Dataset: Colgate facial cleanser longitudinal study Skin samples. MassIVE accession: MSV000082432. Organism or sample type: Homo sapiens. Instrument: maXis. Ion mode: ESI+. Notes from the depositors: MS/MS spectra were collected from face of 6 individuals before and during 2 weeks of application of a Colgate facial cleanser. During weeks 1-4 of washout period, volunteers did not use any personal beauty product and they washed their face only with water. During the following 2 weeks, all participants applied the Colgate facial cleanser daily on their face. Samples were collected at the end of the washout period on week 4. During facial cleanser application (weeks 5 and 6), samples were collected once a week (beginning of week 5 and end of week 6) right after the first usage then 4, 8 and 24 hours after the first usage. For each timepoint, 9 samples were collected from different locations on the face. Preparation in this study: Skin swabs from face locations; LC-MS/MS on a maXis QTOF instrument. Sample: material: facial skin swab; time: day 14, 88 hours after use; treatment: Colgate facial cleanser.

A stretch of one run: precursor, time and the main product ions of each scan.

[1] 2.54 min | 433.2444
107.077 (5%) 120.081 (5%) 130.101 (7%) 133.084 (8%) 169.134 (5%) 177.112 (9%) 187.107 (49%) 199.065 (5%) 201.125 (5%) 219.146 (20%) 227.092 (7%) 247.143 (23%) 318.182 (10%) 319.179 (11%) 371.235 (13%) 415.255 (100%) 416.257 (8%) 433.250 (30%)

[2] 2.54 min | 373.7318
86.097 (14%) 119.045 (5%) 129.059 (7%) 132.099 (7%) 147.053 (5%) 149.061 (6%) 158.090 (8%) 175.121 (23%) 185.163 (100%) 197.134 (6%) 213.160 (69%) 214.163 (17%) 233.128 (50%) 235.148 (10%) 261.148 (8%) 274.183 (11%) 355.248 (6%) 356.231 (7%)

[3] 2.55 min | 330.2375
107.047 (75%) 131.075 (19%) 133.053 (22%) 149.059 (56%) 149.096 (30%) 150.098 (20%) 171.146 (35%) 172.153 (22%) 187.117 (25%) 199.144 (45%) 200.148 (23%) 201.135 (18%) 213.158 (100%) 215.103 (26%) 226.181 (20%) 269.133 (40%) 274.149 (21%) 289.143 (23%)

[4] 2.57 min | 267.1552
105.032 (8%) 120.066 (5%) 124.035 (5%) 129.104 (5%) 136.113 (5%) 171.086 (14%) 181.055 (5%) 185.119 (5%) 187.071 (5%) 189.091 (6%) 191.179 (5%) 208.057 (5%) 233.225 (5%) 234.008 (5%) 244.925 (5%) 249.109 (16%) 251.116 (5%) 267.155 (100%)

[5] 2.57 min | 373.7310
101.061 (32%) 106.055 (32%) 110.069 (42%) 129.061 (37%) 132.100 (100%) 175.118 (63%) 185.167 (74%) 196.138 (33%) 197.124 (41%) 213.158 (90%) 214.156 (39%) 215.144 (35%) 242.155 (60%) 245.044 (31%) 261.121 (29%) 273.144 (28%) 355.235 (52%) 356.221 (51%)

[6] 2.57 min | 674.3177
171.077 (18%) 173.078 (5%) 183.150 (20%) 184.149 (5%) 200.102 (21%) 201.089 (20%) 211.145 (21%) 218.114 (31%) 219.079 (23%) 247.075 (22%) 339.204 (24%) 344.129 (14%) 411.222 (12%) 428.250 (49%) 429.254 (12%) 457.224 (5%) 585.273 (9%) 674.323 (100%)

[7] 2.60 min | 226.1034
81.069 (68%) 99.046 (96%) 110.066 (75%) 113.021 (100%) 129.099 (75%) 137.061 (91%) 162.009 (66%) 167.070 (78%) 173.127 (57%) 177.083 (80%) 177.917 (65%) 189.127 (51%) 209.150 (53%)

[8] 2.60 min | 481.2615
120.080 (5%) 140.111 (4%) 163.080 (6%) 183.149 (5%) 201.124 (6%) 219.085 (4%) 225.124 (4%) 240.174 (6%) 247.071 (4%) 252.153 (4%) 253.149 (4%) 279.134 (5%) 279.182 (5%) 281.150 (4%) 365.223 (10%) 366.221 (4%) 479.259 (6%) 481.260 (100%)

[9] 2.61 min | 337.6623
103.037 (16%) 159.056 (15%) 170.993 (17%) 171.079 (31%) 173.090 (18%) 183.146 (87%) 201.085 (100%) 211.143 (41%) 218.110 (49%) 219.078 (50%) 220.111 (15%) 228.168 (15%) 247.070 (37%) 274.101 (20%) 276.236 (16%) 291.172 (17%) 301.034 (17%) 334.158 (19%)

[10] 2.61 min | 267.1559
84.082 (3%) 101.021 (4%) 120.083 (5%) 129.101 (4%) 136.078 (4%) 157.070 (5%) 167.084 (4%) 170.073 (3%) 191.100 (6%) 204.077 (3%) 208.098 (5%) 220.036 (3%) 221.041 (4%) 245.102 (3%) 249.111 (20%) 249.147 (7%) 250.118 (4%) 267.156 (100%)

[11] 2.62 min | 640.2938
184.155 (10%) 185.166 (15%) 201.119 (20%) 204.079 (12%) 212.104 (12%) 213.160 (19%) 242.140 (12%) 256.087 (9%) 266.148 (42%) 274.094 (11%) 301.080 (9%) 312.154 (25%) 325.160 (10%) 327.085 (11%) 344.021 (12%) 428.144 (12%) 542.322 (29%) 640.298 (100%)

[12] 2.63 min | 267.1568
101.055 (6%) 129.072 (5%) 141.012 (5%) 147.122 (6%) 171.092 (7%) 185.120 (5%) 187.076 (9%) 189.047 (8%) 189.125 (5%) 190.061 (6%) 200.079 (6%) 207.086 (6%) 209.080 (6%) 233.158 (6%) 249.113 (63%) 250.123 (7%) 265.248 (7%) 267.155 (100%)

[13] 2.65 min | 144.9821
99.041 (5%) 103.956 (11%) 104.011 (5%) 109.062 (8%) 121.966 (91%) 122.969 (4%) 123.970 (3%) 125.951 (4%) 131.959 (10%) 140.034 (4%) 144.981 (100%)

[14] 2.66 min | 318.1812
86.100 (45%) 130.048 (45%) 132.099 (42%) 136.076 (73%) 150.061 (79%) 159.096 (75%) 183.148 (84%) 188.066 (100%) 202.127 (42%) 205.095 (78%) 211.140 (78%) 224.158 (43%) 230.149 (48%) 249.150 (83%) 277.154 (56%) 301.159 (76%) 301.243 (55%) 316.125 (57%)

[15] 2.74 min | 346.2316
132.100 (42%) 142.123 (23%) 160.127 (20%) 163.034 (16%) 167.075 (15%) 169.134 (17%) 185.169 (39%) 187.140 (33%) 188.148 (10%) 199.178 (24%) 213.157 (39%) 215.141 (100%) 227.180 (18%) 233.148 (65%) 309.165 (14%) 328.202 (12%) 344.246 (13%) 346.234 (58%)

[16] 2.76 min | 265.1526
97.067 (11%) 116.066 (8%) 157.052 (11%) 158.049 (8%) 158.113 (9%) 166.090 (10%) 175.117 (8%) 176.118 (9%) 179.114 (11%) 184.140 (11%) 185.114 (11%) 203.087 (22%) 209.120 (9%) 231.091 (8%) 235.119 (9%) 249.113 (100%) 253.162 (13%) 254.155 (10%)

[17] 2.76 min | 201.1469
86.094 (96%) 111.082 (39%) 112.081 (56%) 132.107 (91%) 175.118 (100%) 185.105 (50%)

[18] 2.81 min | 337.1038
102.054 (8%) 176.117 (6%) 177.995 (5%) 178.137 (7%) 179.066 (4%) 189.129 (10%) 195.134 (7%) 196.145 (5%) 231.109 (4%) 238.000 (5%) 245.018 (5%) 274.097 (5%) 281.130 (4%) 288.204 (4%) 310.036 (8%) 321.195 (5%) 325.112 (5%) 337.107 (100%)

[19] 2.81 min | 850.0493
137.130 (5%) 212.909 (4%) 319.048 (5%) 359.943 (6%) 402.199 (5%) 422.008 (6%) 426.192 (4%) 447.134 (5%) 543.967 (5%) 563.974 (6%) 583.966 (7%) 655.993 (5%) 675.972 (13%) 695.981 (5%) 808.002 (100%) 808.998 (23%) 847.488 (5%) 850.054 (59%)

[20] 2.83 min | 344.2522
84.078 (11%) 86.097 (21%) 113.069 (11%) 116.076 (12%) 118.085 (32%) 132.102 (36%) 135.112 (12%) 159.103 (15%) 163.074 (14%) 181.048 (100%) 182.049 (12%) 183.150 (15%) 185.166 (43%) 213.157 (32%) 219.079 (12%) 232.100 (12%) 307.148 (13%) 342.240 (13%)

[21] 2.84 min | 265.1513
110.071 (6%) 120.080 (93%) 121.082 (8%) 121.103 (7%) 165.098 (6%) 167.039 (7%) 170.074 (8%) 184.048 (6%) 187.071 (9%) 206.088 (6%) 219.099 (7%) 219.144 (12%) 220.145 (6%) 221.111 (6%) 223.047 (6%) 230.984 (6%) 249.112 (100%) 265.151 (91%)

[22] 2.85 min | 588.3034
136.079 (5%) 166.085 (9%) 169.136 (34%) 181.048 (8%) 197.131 (12%) 209.089 (7%) 249.151 (7%) 263.137 (49%) 264.136 (9%) 283.154 (5%) 298.172 (6%) 311.134 (9%) 317.218 (6%) 326.169 (13%) 327.172 (17%) 345.154 (6%) 585.289 (17%) 588.303 (100%)

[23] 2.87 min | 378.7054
84.084 (13%) 110.070 (14%) 120.080 (19%) 129.099 (21%) 166.060 (43%) 166.089 (13%) 176.118 (18%) 191.145 (14%) 207.061 (14%) 209.088 (19%) 224.176 (14%) 233.138 (15%) 234.119 (19%) 252.152 (15%) 261.132 (15%) 263.138 (100%) 333.128 (23%) 339.202 (11%)

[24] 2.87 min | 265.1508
86.098 (7%) 110.072 (7%) 118.085 (5%) 120.083 (17%) 159.082 (8%) 169.064 (8%) 187.077 (10%) 190.109 (6%) 204.079 (7%) 223.157 (10%) 234.120 (7%) 235.122 (7%) 238.151 (7%) 244.132 (7%) 246.137 (8%) 249.110 (100%) 260.156 (6%) 263.131 (12%)

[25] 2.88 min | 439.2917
115.051 (13%) 173.120 (21%) 182.078 (19%) 183.148 (75%) 185.163 (20%) 199.185 (15%) 211.143 (91%) 229.156 (69%) 231.169 (34%) 241.214 (14%) 249.110 (74%) 267.114 (37%) 268.141 (16%) 289.190 (17%) 324.211 (25%) 324.240 (16%) 326.214 (26%) 439.288 (100%)

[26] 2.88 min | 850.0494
187.944 (5%) 302.116 (5%) 304.032 (5%) 317.944 (9%) 348.978 (5%) 368.971 (5%) 369.220 (5%) 425.099 (5%) 431.940 (6%) 451.952 (5%) 523.962 (7%) 563.966 (8%) 655.955 (5%) 675.984 (16%) 676.329 (7%) 808.007 (100%) 809.012 (21%) 850.052 (32%)

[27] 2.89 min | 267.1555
110.075 (2%) 120.082 (8%) 131.085 (3%) 159.079 (5%) 181.066 (2%) 184.109 (2%) 187.076 (9%) 189.091 (3%) 207.095 (2%) 218.136 (2%) 231.102 (2%) 231.148 (2%) 235.111 (2%) 249.110 (73%) 250.116 (13%) 262.139 (2%) 265.154 (3%) 267.156 (100%)

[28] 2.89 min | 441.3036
160.117 (4%) 183.150 (59%) 184.155 (6%) 185.159 (4%) 211.142 (26%) 212.145 (7%) 228.172 (4%) 229.154 (6%) 231.165 (10%) 249.107 (4%) 250.115 (4%) 271.022 (4%) 322.113 (3%) 324.227 (10%) 326.207 (6%) 387.038 (4%) 439.284 (12%) 441.305 (100%)

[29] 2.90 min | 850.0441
300.921 (8%) 318.924 (4%) 319.947 (6%) 346.167 (4%) 355.215 (5%) 388.991 (5%) 431.957 (8%) 451.945 (5%) 455.307 (5%) 593.022 (4%) 675.972 (10%) 695.995 (5%) 789.977 (4%) 794.249 (4%) 808.000 (100%) 808.995 (22%) 810.007 (4%) 850.045 (50%)

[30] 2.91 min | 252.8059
86.098 (10%) 98.027 (7%) 103.053 (13%) 110.070 (30%) 119.071 (10%) 120.080 (100%) 121.084 (15%) 127.084 (11%) 129.104 (13%) 176.114 (10%) 178.132 (7%) 179.142 (7%) 217.131 (19%) 224.175 (11%) 226.118 (11%) 235.114 (10%) 244.121 (11%) 251.150 (13%)

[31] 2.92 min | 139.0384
98.984 (3%) 106.969 (3%) 111.048 (4%) 121.030 (46%) 129.980 (4%) 139.037 (100%)

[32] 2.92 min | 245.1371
97.098 (11%) 125.104 (12%) 135.075 (17%) 171.095 (4%) 209.115 (11%) 227.125 (9%) 227.269 (8%) 229.174 (10%) 231.177 (3%) 234.125 (5%) 238.976 (9%) 239.974 (9%) 243.048 (12%) 245.135 (100%)

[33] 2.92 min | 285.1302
97.065 (27%) 101.060 (25%) 110.077 (25%) 115.090 (25%) 117.096 (23%) 136.078 (18%) 165.128 (28%) 177.080 (21%) 209.090 (22%) 225.106 (25%) 237.112 (32%) 243.231 (88%) 243.985 (18%) 251.121 (28%) 251.165 (17%) 261.244 (38%) 283.159 (48%) 285.128 (100%)

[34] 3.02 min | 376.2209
104.054 (13%) 120.078 (28%) 131.052 (15%) 183.107 (15%) 185.169 (20%) 198.112 (15%) 199.124 (13%) 205.094 (13%) 207.095 (17%) 213.160 (25%) 226.153 (13%) 229.151 (46%) 233.168 (13%) 245.126 (38%) 247.134 (20%) 256.141 (13%) 345.205 (19%) 376.226 (100%)

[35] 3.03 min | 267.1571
120.078 (6%) 176.077 (7%) 179.112 (9%) 203.067 (4%) 205.122 (6%) 206.088 (4%) 209.120 (8%) 218.087 (4%) 221.162 (3%) 235.113 (4%) 236.119 (2%) 241.156 (3%) 246.082 (7%) 249.147 (7%) 251.127 (6%) 251.237 (2%) 264.078 (5%) 267.154 (100%)

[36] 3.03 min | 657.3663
97.026 (10%) 120.081 (10%) 136.065 (12%) 186.069 (10%) 199.061 (10%) 209.085 (10%) 217.097 (10%) 226.121 (18%) 248.127 (10%) 279.121 (16%) 292.129 (13%) 355.202 (10%) 426.194 (10%) 545.233 (15%) 566.826 (11%) 621.327 (10%) 653.363 (23%) 657.365 (100%)

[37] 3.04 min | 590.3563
173.131 (5%) 213.128 (5%) 213.156 (6%) 233.128 (37%) 234.126 (7%) 261.127 (28%) 262.121 (6%) 263.138 (6%) 273.112 (5%) 281.146 (12%) 282.152 (5%) 313.201 (5%) 318.006 (5%) 378.202 (100%) 379.204 (28%) 457.198 (5%) 574.262 (5%) 590.360 (35%)

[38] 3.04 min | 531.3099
101.069 (16%) 158.098 (25%) 169.131 (62%) 175.120 (22%) 185.166 (100%) 213.158 (88%) 214.169 (20%) 226.119 (25%) 227.115 (18%) 228.133 (20%) 229.160 (17%) 233.127 (26%) 269.146 (20%) 285.106 (17%) 354.211 (26%) 383.197 (21%) 409.282 (22%) 524.324 (19%)

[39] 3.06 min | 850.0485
230.112 (8%) 260.080 (7%) 269.109 (6%) 292.077 (7%) 350.967 (5%) 374.168 (7%) 408.228 (5%) 412.065 (5%) 461.154 (6%) 543.968 (6%) 563.966 (6%) 655.976 (10%) 665.872 (6%) 675.988 (15%) 808.000 (100%) 809.003 (25%) 810.328 (6%) 850.053 (34%)

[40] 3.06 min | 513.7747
136.076 (59%) 156.076 (34%) 183.149 (16%) 217.133 (42%) 227.101 (12%) 235.145 (100%) 236.157 (9%) 245.131 (19%) 263.138 (78%) 286.175 (11%) 329.147 (40%) 337.189 (10%) 337.220 (22%) 338.220 (18%) 348.200 (12%) 365.221 (11%) 366.217 (9%) 401.247 (10%)

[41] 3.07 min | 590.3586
185.162 (14%) 186.053 (12%) 195.083 (15%) 213.123 (23%) 233.127 (50%) 239.144 (11%) 257.024 (12%) 261.120 (34%) 261.141 (19%) 262.118 (12%) 281.147 (12%) 307.147 (19%) 308.150 (17%) 323.138 (23%) 343.174 (19%) 378.202 (100%) 379.204 (39%) 590.366 (27%)

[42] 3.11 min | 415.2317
110.070 (37%) 136.074 (19%) 138.965 (18%) 183.151 (65%) 188.072 (100%) 188.100 (18%) 197.977 (16%) 202.042 (18%) 205.101 (24%) 211.100 (18%) 211.144 (87%) 213.093 (17%) 224.171 (17%) 233.173 (20%) 245.077 (22%) 264.084 (35%) 284.141 (49%) 413.199 (17%)

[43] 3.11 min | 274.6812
86.101 (100%) 87.099 (51%) 132.102 (34%) 175.124 (39%) 185.109 (43%) 216.059 (25%) 226.121 (25%) 227.174 (34%) 233.109 (35%) 237.190 (32%) 239.126 (48%) 245.143 (38%) 254.163 (56%) 257.243 (29%) 259.160 (27%) 263.138 (30%) 270.197 (27%) 273.171 (48%)

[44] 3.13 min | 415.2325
127.073 (29%) 133.973 (29%) 146.080 (45%) 160.090 (25%) 181.085 (26%) 183.150 (25%) 186.120 (23%) 211.145 (41%) 226.122 (34%) 233.082 (25%) 256.100 (26%) 268.145 (29%) 295.137 (26%) 296.148 (31%) 301.148 (27%) 318.186 (41%) 347.215 (26%) 415.232 (100%)

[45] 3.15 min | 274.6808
86.097 (100%) 96.065 (12%) 110.067 (8%) 156.110 (8%) 166.084 (8%) 175.118 (18%) 199.175 (22%) 227.172 (7%) 233.103 (7%) 239.125 (20%) 240.137 (11%) 253.164 (10%) 254.172 (8%) 257.135 (8%) 259.209 (5%) 270.201 (8%) 271.173 (11%) 273.096 (7%)

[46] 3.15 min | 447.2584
110.068 (12%) 116.072 (26%) 129.106 (13%) 143.111 (11%) 163.037 (11%) 173.126 (14%) 191.117 (33%) 210.958 (11%) 219.115 (58%) 223.161 (11%) 229.151 (29%) 230.155 (13%) 244.139 (12%) 257.175 (15%) 273.065 (11%) 316.132 (11%) 332.196 (100%) 445.160 (11%)

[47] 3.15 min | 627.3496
104.071 (7%) 132.100 (8%) 183.150 (7%) 195.087 (9%) 213.124 (11%) 228.125 (14%) 229.145 (8%) 240.167 (11%) 244.126 (8%) 245.124 (13%) 268.175 (8%) 334.209 (8%) 365.209 (14%) 371.205 (7%) 401.194 (8%) 472.221 (11%) 499.279 (8%) 627.345 (100%)

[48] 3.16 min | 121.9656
116.740 (9%) 121.965 (100%)

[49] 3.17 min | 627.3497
136.076 (24%) 193.096 (20%) 245.125 (11%) 249.161 (22%) 250.166 (10%) 252.129 (10%) 277.149 (20%) 295.169 (7%) 334.178 (13%) 352.187 (12%) 365.224 (10%) 447.260 (8%) 469.236 (8%) 484.302 (16%) 497.243 (13%) 498.249 (7%) 512.296 (8%) 627.351 (100%)

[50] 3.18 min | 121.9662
121.966 (100%) 122.034 (16%)

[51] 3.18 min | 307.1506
86.097 (20%) 135.079 (13%) 161.021 (10%) 165.087 (14%) 176.998 (9%) 197.124 (11%) 204.122 (15%) 211.016 (11%) 252.130 (10%) 263.101 (27%) 268.085 (8%) 269.113 (13%) 273.179 (9%) 287.147 (11%) 289.184 (10%) 291.132 (50%) 305.136 (18%) 307.151 (100%)

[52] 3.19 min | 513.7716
136.076 (34%) 151.039 (15%) 155.078 (9%) 156.079 (24%) 157.079 (9%) 183.152 (19%) 217.137 (53%) 235.143 (100%) 245.132 (35%) 252.134 (17%) 263.140 (81%) 264.142 (35%) 337.226 (29%) 338.225 (10%) 365.223 (19%) 366.216 (11%) 382.705 (21%) 423.249 (9%)

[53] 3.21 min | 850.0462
169.133 (4%) 245.946 (5%) 299.919 (5%) 303.050 (4%) 317.940 (7%) 328.980 (5%) 439.721 (4%) 469.236 (4%) 543.962 (10%) 547.227 (4%) 563.955 (7%) 628.889 (4%) 675.973 (12%) 808.004 (100%) 808.997 (13%) 810.023 (4%) 847.457 (4%) 850.040 (25%)

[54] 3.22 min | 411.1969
120.082 (35%) 159.055 (7%) 166.087 (100%) 167.090 (16%) 171.075 (54%) 183.150 (24%) 200.101 (8%) 211.143 (16%) 219.080 (63%) 237.121 (18%) 238.126 (12%) 247.075 (43%) 248.076 (11%) 315.137 (11%) 339.203 (51%) 344.129 (15%) 409.218 (7%) 411.201 (8%)

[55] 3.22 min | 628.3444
136.081 (10%) 187.146 (11%) 193.096 (18%) 229.153 (9%) 245.125 (10%) 249.158 (31%) 253.144 (9%) 302.150 (17%) 334.179 (27%) 337.225 (9%) 365.223 (15%) 387.243 (10%) 468.281 (9%) 480.288 (18%) 484.291 (31%) 498.260 (10%) 512.297 (16%) 628.352 (100%)

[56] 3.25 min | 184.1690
99.044 (9%) 141.969 (3%) 143.994 (4%) 155.064 (8%) 156.137 (11%) 159.968 (15%) 163.116 (9%) 167.140 (8%) 177.982 (15%) 180.012 (9%) 184.167 (100%)

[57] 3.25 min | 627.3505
157.139 (14%) 181.046 (21%) 183.150 (14%) 193.089 (13%) 211.142 (32%) 217.129 (33%) 264.079 (15%) 268.157 (15%) 269.166 (17%) 280.929 (14%) 337.220 (16%) 382.061 (16%) 385.056 (13%) 415.174 (12%) 416.177 (13%) 417.170 (12%) 512.293 (22%) 627.350 (100%)

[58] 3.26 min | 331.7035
102.042 (20%) 110.020 (25%) 122.095 (28%) 143.113 (27%) 149.062 (100%) 171.137 (21%) 181.052 (84%) 200.140 (31%) 233.066 (19%) 236.151 (20%) 257.020 (30%) 296.991 (23%) 310.007 (23%) 315.084 (23%) 321.195 (24%) 322.187 (38%) 324.186 (19%) 329.139 (24%)

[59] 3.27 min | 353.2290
99.084 (16%) 103.077 (11%) 124.087 (17%) 129.103 (14%) 134.999 (14%) 199.065 (18%) 199.179 (23%) 201.112 (17%) 203.107 (14%) 212.987 (11%) 217.131 (21%) 253.985 (19%) 291.193 (12%) 304.041 (16%) 336.189 (22%) 351.177 (42%) 351.209 (62%) 353.230 (100%)

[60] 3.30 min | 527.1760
86.096 (12%) 97.027 (11%) 137.020 (8%) 145.047 (6%) 170.065 (6%) 181.047 (100%) 185.080 (17%) 199.060 (9%) 210.121 (6%) 251.088 (8%) 319.113 (7%) 325.085 (10%) 330.119 (7%) 343.095 (37%) 343.141 (7%) 464.281 (6%) 522.267 (8%) 525.186 (9%)

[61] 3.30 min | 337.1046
120.087 (6%) 132.100 (9%) 173.132 (20%) 174.065 (9%) 174.133 (12%) 181.049 (8%) 185.084 (11%) 195.103 (6%) 201.126 (6%) 204.116 (9%) 213.071 (11%) 213.169 (12%) 235.026 (8%) 291.152 (7%) 295.053 (16%) 335.222 (11%) 335.256 (8%) 337.104 (100%)

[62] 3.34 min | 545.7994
143.120 (20%) 171.109 (100%) 185.169 (43%) 199.105 (62%) 217.130 (92%) 227.105 (51%) 240.173 (21%) 245.127 (55%) 256.141 (34%) 268.166 (39%) 326.169 (45%) 337.104 (21%) 351.201 (76%) 367.230 (25%) 445.239 (25%) 450.273 (32%) 461.267 (52%) 473.234 (25%)

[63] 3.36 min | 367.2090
146.119 (5%) 158.078 (5%) 193.115 (5%) 208.138 (5%) 213.046 (6%) 216.116 (5%) 251.124 (47%) 273.151 (6%) 275.131 (6%) 277.175 (5%) 290.051 (6%) 309.170 (8%) 312.086 (5%) 349.196 (15%) 351.221 (8%) 365.131 (15%) 365.199 (21%) 367.213 (100%)

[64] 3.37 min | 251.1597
205.042 (14%) 205.151 (8%) 233.156 (6%) 234.147 (9%) 245.090 (14%) 248.977 (4%) 251.161 (100%)

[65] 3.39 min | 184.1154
79.025 (18%) 93.035 (24%) 97.969 (25%) 113.025 (19%) 113.079 (26%) 121.101 (26%) 143.085 (15%) 155.156 (22%) 156.097 (22%) 156.142 (12%) 159.968 (79%) 160.972 (32%) 161.098 (35%) 163.115 (18%) 181.123 (28%) 184.113 (100%)

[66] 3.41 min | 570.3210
136.071 (89%) 156.074 (58%) 183.152 (43%) 184.072 (42%) 185.162 (33%) 186.175 (28%) 197.133 (39%) 209.124 (28%) 213.161 (70%) 252.136 (53%) 262.101 (30%) 337.220 (77%) 366.214 (92%) 376.220 (100%) 384.237 (27%) 423.252 (31%) 520.277 (79%) 521.298 (26%)

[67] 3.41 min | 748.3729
159.081 (12%) 167.085 (12%) 175.106 (16%) 183.147 (52%) 188.069 (17%) 205.098 (28%) 211.142 (61%) 229.155 (20%) 310.176 (13%) 314.111 (19%) 318.181 (18%) 319.180 (15%) 366.269 (12%) 415.235 (50%) 416.235 (12%) 431.201 (16%) 546.267 (12%) 748.365 (100%)

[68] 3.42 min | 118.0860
98.951 (11%) 118.088 (100%)

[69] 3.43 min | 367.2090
94.030 (18%) 109.025 (14%) 122.084 (9%) 139.080 (8%) 208.068 (8%) 212.074 (12%) 230.152 (8%) 251.124 (42%) 275.068 (8%) 307.184 (9%) 309.168 (13%) 324.075 (9%) 331.222 (13%) 340.213 (11%) 350.207 (11%) 365.132 (28%) 365.232 (14%) 367.212 (100%)

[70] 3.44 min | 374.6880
86.095 (33%) 104.053 (12%) 117.088 (11%) 146.054 (18%) 157.085 (11%) 159.091 (26%) 160.101 (18%) 170.061 (13%) 185.088 (18%) 188.071 (100%) 189.068 (14%) 190.078 (15%) 203.107 (20%) 205.093 (44%) 243.170 (12%) 305.206 (11%) 316.130 (15%) 342.183 (14%)

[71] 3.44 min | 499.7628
101.067 (43%) 102.055 (44%) 129.105 (25%) 132.104 (45%) 175.096 (26%) 184.115 (25%) 193.108 (36%) 213.130 (34%) 221.135 (37%) 243.134 (30%) 244.139 (38%) 249.159 (100%) 277.156 (47%) 316.171 (25%) 335.141 (26%) 335.174 (26%) 391.229 (26%) 470.267 (34%)

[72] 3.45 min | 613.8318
156.078 (11%) 173.128 (54%) 183.149 (14%) 201.123 (100%) 217.130 (11%) 235.149 (10%) 261.125 (12%) 300.193 (76%) 301.190 (13%) 365.217 (17%) 366.216 (14%) 423.238 (15%) 435.261 (13%) 463.257 (38%) 464.254 (14%) 520.284 (65%) 521.287 (18%) 613.830 (21%)

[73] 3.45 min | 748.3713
169.103 (8%) 178.096 (10%) 181.104 (17%) 183.148 (62%) 185.086 (11%) 186.919 (9%) 194.050 (9%) 211.141 (30%) 212.146 (22%) 316.137 (13%) 317.141 (12%) 318.179 (19%) 319.188 (23%) 345.165 (8%) 415.231 (34%) 416.247 (17%) 546.276 (14%) 748.380 (100%)

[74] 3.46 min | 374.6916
104.053 (17%) 105.058 (15%) 159.088 (14%) 183.145 (39%) 188.070 (100%) 189.079 (18%) 195.126 (19%) 197.120 (18%) 205.062 (14%) 205.096 (85%) 211.143 (36%) 216.130 (19%) 228.160 (14%) 296.114 (13%) 316.134 (23%) 324.199 (17%) 334.149 (13%) 342.185 (25%)
